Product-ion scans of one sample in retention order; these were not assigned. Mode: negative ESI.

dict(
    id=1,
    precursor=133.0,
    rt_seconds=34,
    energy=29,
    ms2={132.8: 999, 114.8: 175}
)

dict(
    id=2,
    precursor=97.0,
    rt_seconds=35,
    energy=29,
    ms2={96.9: 999}
)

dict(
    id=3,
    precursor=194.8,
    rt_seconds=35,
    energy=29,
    ms2={176.9: 16, 96.7: 999}
)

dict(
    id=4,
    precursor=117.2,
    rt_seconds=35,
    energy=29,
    ms2={98.9: 512, 72.8: 999, 70.9: 175}
)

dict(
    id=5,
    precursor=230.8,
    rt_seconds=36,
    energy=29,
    ms2={132.8: 999, 132.0: 52, 96.8: 819}
)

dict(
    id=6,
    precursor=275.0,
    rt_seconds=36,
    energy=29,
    ms2={257.0: 69, 256.1: 29, 159.9: 65, 158.9: 999, 157.8: 250, 114.9: 103}
)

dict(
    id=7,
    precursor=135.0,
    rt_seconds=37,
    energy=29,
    ms2={134.8: 999, 117.0: 83, 115.9: 77, 96.9: 7, 89.0: 32, 74.9: 23}
)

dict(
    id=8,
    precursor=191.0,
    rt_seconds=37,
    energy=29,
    ms2={190.9: 335, 173.8: 22, 172.8: 774, 170.7: 107, 155.0: 56, 152.9: 23, 149.9: 34, 148.9: 38, 147.8: 91, 146.8: 910, 144.8: 14, 142.9: 11, 130.8: 16, 128.8: 488, 126.9: 432, 118.8: 11, 110.8: 999, 108.9: 79, 98.9: 16, 93.9: 11, 92.8: 211, 86.8: 82, 85.9: 10, 84.9: 315, 70.9: 15, 58.8: 18}
)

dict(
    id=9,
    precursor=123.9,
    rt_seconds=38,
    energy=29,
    ms2={123.7: 999, 79.7: 645, 78.0: 10, 61.8: 914}
)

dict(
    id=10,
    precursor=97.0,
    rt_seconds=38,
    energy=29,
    ms2={96.7: 999, 52.8: 19}
)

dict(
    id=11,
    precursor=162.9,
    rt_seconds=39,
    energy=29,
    ms2={162.9: 999, 118.9: 15, 117.8: 551, 61.7: 453}
)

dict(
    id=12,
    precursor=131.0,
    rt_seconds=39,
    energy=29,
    ms2={130.8: 999, 114.0: 7, 112.9: 140, 61.8: 17}
)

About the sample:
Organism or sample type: Nicotiana tabacum
Strain: White Burley
Method: LC-MS negative ion mode, Thermo LTQ
Material: leaf
Study: M-CMV infected Nicotiana tabacum
